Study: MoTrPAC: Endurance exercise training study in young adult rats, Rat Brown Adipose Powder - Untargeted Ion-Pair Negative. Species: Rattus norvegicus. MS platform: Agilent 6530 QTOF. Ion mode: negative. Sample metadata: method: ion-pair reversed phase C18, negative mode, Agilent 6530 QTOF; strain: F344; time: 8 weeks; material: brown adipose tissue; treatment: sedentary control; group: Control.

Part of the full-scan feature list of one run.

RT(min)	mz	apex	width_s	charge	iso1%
5.14	340.995	2.8e3	24	-	-
5.17	480.992	3.5e3	9	-	-
5.19	517.140	4.3e3	8	-	-
5.20	316.979	4.2e3	42	-	-
5.20	463.024	3.8e3	9	1	41
5.22	447.061	7.5e3	14	1	29
5.22	525.005	5.8e3	8	1	38
5.22	546.984	2.3e3	17	-	-
5.24	216.854	5.0e3	29	-	-
5.25	274.105	2.7e3	6	-	-
5.27	299.006	5.6e3	43	-	-
5.27	381.009	4.0e3	40	-	-
5.27	511.951	3.1e3	41	-	-
5.29	289.882	2.5e3	54	-	-
5.30	141.017	8.1e3	61	-	-
5.32	991.038	2.7e3	6	-	-
5.32	562.991	2.5e3	7	-	-
5.34	544.979	1.2e4	8	1	32
5.34	913.094	5.6e3	6	1	31
5.34	557.985	5.2e3	9	1	52
5.34	560.994	4.4e3	8	-	-
5.34	549.038	3.1e3	10	-	-
5.34	579.968	2.8e3	11	-	-
5.34	566.960	2.8e3	10	1	44
5.34	593.952	2.7e3	10	-	-
5.34	625.023	2.6e3	9	-	-
5.35	467.035	1.3e4	8	1	20
5.35	543.020	7.3e3	9	1	18
5.35	447.921	5.3e3	36	-	-
5.35	944.026	2.6e3	7	1	58
5.37	267.935	5.9e3	56	1	18
5.37	529.924	4.4e3	39	1	36
5.37	462.925	3.3e3	41	-	-
5.39	455.994	2.7e3	74	-	-
5.39	415.980	2.4e3	54	-	-
5.40	249.978	8.9e3	89	1	20
5.40	415.063	5.4e3	5	-	-
5.40	779.119	4.9e3	5	1	33
5.42	432.984	6.0e3	6	-	-
5.42	667.125	3.3e3	4	-	-
5.44	681.208	2.9e3	8	1	35
5.45	384.000	5.0e3	6	-	-
5.45	283.069	3.8e3	5	-	-
5.45	307.983	2.8e3	8	-	-
5.45	427.963	2.6e3	7	-	-
5.45	421.945	2.6e3	9	-	-
5.47	195.051	1.3e4	5	-	-
5.47	293.049	1.1e4	6	-	-
5.47	247.964	6.6e3	10	-	-
5.47	323.979	6.0e3	6	-	-
5.47	353.069	5.7e3	6	-	-
5.47	293.018	5.6e3	9	-	-
5.47	250.973	4.4e3	7	-	-
5.47	326.987	4.2e3	6	-	-
5.47	375.020	3.9e3	12	-	-
5.47	329.967	3.7e3	9	-	-
5.47	369.036	3.5e3	6	-	-
5.47	423.927	3.0e3	14	-	-
5.47	214.966	3.0e3	7	-	-
5.47	481.994	2.6e3	6	-	-
5.47	294.978	2.6e3	7	-	-
5.47	332.975	2.5e3	9	-	-
5.47	451.037	2.4e3	7	-	-
5.49	241.012	3.8e3	4	-	-
5.49	345.961	3.7e3	7	1	27
5.49	445.908	2.9e3	11	-	-
5.52	429.950	3.2e3	10	-	-
5.52	232.996	2.8e3	9	-	-
5.55	841.247	1.3e4	10	1	39
5.55	546.160	2.5e3	6	-	-
5.55	529.929	2.4e3	11	-	-
5.57	544.147	4.7e3	7	-	-
5.57	504.935	2.9e3	49	-	-
5.57	467.973	2.7e3	4	-	-
5.57	453.014	2.5e3	6	-	-
5.59	372.964	9.8e3	6	-	-
5.59	547.084	8.3e3	4	-	-
5.59	355.041	6.7e3	5	-	-
5.59	560.178	6.3e3	7	1	21
5.59	422.932	4.7e3	32	-	-
5.59	445.990	4.1e3	5	-	-
5.59	362.291	3.8e3	5	-	-
5.59	569.065	3.7e3	5	-	-
5.59	388.979	3.5e3	6	-	-
5.59	263.994	3.2e3	35	-	-
5.59	414.036	2.6e3	5	-	-
5.59	241.083	2.4e3	5	-	-
5.60	232.976	5.4e3	13	-	-
5.60	558.163	4.0e3	8	1	30
5.60	201.957	2.7e3	8	-	-
5.60	373.988	2.4e3	10	-	-
5.62	433.178	4.1e3	5	-	-
5.62	576.173	2.8e3	7	-	-
5.64	374.992	3.1e3	14	-	-
5.64	485.031	2.5e3	8	-	-
5.65	99.926	4.6e3	28	-	-
5.67	363.974	8.9e3	9	1	18
5.67	479.915	3.5e3	5	-	-
5.67	239.034	3.5e3	5	-	-
5.67	202.929	3.1e3	9	-	-
5.67	370.955	3.0e3	11	-	-
5.67	518.889	2.5e3	8	-	-
5.69	417.948	1.1e4	6	1	22
5.69	449.974	1.0e4	8	1	28
5.69	303.952	8.0e3	10	1	30
5.69	399.939	5.7e3	7	1	20
5.69	424.928	5.0e3	6	-	-
5.69	402.946	4.7e3	6	-	-
5.69	499.951	4.4e3	8	-	-
5.69	308.987	4.4e3	8	-	-
5.69	342.924	4.4e3	6	-	-
5.69	317.969	4.1e3	9	-	-
5.69	365.037	4.0e3	5	-	-
5.69	100.934	3.9e3	17	-	-
5.69	288.950	3.5e3	11	-	-
5.69	324.093	3.1e3	6	-	-
5.69	352.982	2.8e3	10	-	-
5.69	286.950	2.8e3	6	-	-
5.69	273.943	2.7e3	5	-	-
5.69	287.005	2.5e3	5	-	-
5.69	575.938	2.3e3	13	-	-
5.69	517.962	2.3e3	6	-	-
5.69	526.997	2.3e3	7	-	-
5.70	595.939	8.5e3	6	1	40
5.70	369.008	6.9e3	6	-	-
5.70	111.009	4.8e3	8	-	-
5.70	145.014	4.4e3	7	-	-
5.70	175.024	4.1e3	7	-	-
5.70	445.977	4.1e3	9	-	-
5.70	270.978	3.6e3	7	-	-
5.70	189.004	3.5e3	5	-	-
5.70	593.949	3.4e3	10	-	-
5.70	451.011	3.3e3	9	-	-
5.70	181.012	3.3e3	9	-	-
5.70	521.963	3.0e3	10	1	43
5.70	255.010	2.9e3	8	-	-
5.70	444.995	2.8e3	6	-	-
5.70	251.017	2.8e3	4	-	-
5.70	1165.351	2.6e3	7	1	65
5.70	528.184	2.5e3	6	-	-
5.70	677.941	2.4e3	7	-	-
5.72	496.025	1.1e4	8	1	26
5.72	112.988	1.1e4	7	-	-
5.72	99.009	1.1e4	7	-	-
5.72	132.923	1.0e4	12	-	-
5.72	57.035	5.1e3	5	-	-
5.72	330.999	4.2e3	8	-	-
5.72	523.033	3.5e3	4	-	-
5.72	85.030	2.5e3	6	-	-
5.74	380.029	1.2e4	7	-	-
5.74	689.019	7.4e3	6	1	40
5.74	366.015	6.7e3	6	1	34
5.74	593.030	6.5e3	7	1	35
5.74	525.044	6.0e3	6	1	34
5.74	124.007	5.9e3	9	-	-
5.74	782.094	4.1e3	5	-	-
5.74	509.032	3.4e3	5	-	-
5.74	509.966	3.2e3	11	-	-
5.74	578.029	2.8e3	6	-	-
5.74	413.002	2.6e3	12	-	-
5.74	516.007	2.6e3	4	-	-
5.74	651.003	2.3e3	5	-	-
5.75	130.944	1.1e4	23	1	14
5.75	141.017	1.1e4	8	-	-
5.75	589.106	1.0e4	6	1	24
5.75	475.010	8.8e3	6	-	-
5.75	521.046	8.1e3	7	1	25
5.75	349.013	6.0e3	7	1	28
5.75	668.101	5.7e3	6	1	39
5.75	312.095	5.5e3	7	-	-
5.75	669.015	4.5e3	7	-	-
5.75	107.037	3.8e3	6	-	-
5.75	597.031	3.8e3	7	1	40
5.75	462.032	3.6e3	6	-	-
5.75	481.030	3.1e3	6	-	-
5.75	437.048	2.9e3	7	-	-
5.75	584.103	2.9e3	4	-	-
5.75	744.084	2.9e3	5	-	-
5.75	762.060	2.9e3	6	-	-
5.75	424.078	2.6e3	6	-	-
5.75	603.049	2.4e3	5	-	-
5.75	479.953	2.4e3	8	-	-
5.77	302.066	1.1e4	6	1	15
5.77	399.028	9.3e3	7	1	24
5.77	115.921	5.1e3	18	-	-
5.77	397.032	4.9e3	7	-	-
5.77	464.033	4.2e3	7	-	-
5.77	434.992	4.0e3	6	-	-
5.77	117.929	3.6e3	19	-	-
5.77	557.012	3.3e3	4	-	-
5.77	510.972	2.9e3	8	-	-
5.77	639.019	2.6e3	5	-	-
5.77	563.033	2.6e3	6	-	-
5.78	481.952	4.6e3	7	-	-
5.78	554.984	3.7e3	7	1	51
5.78	132.030	2.7e3	4	-	-
5.78	471.105	2.4e3	7	-	-
5.80	531.128	2.3e3	4	-	-
5.85	234.977	6.0e3	8	-	-
5.85	310.072	3.3e3	4	-	-
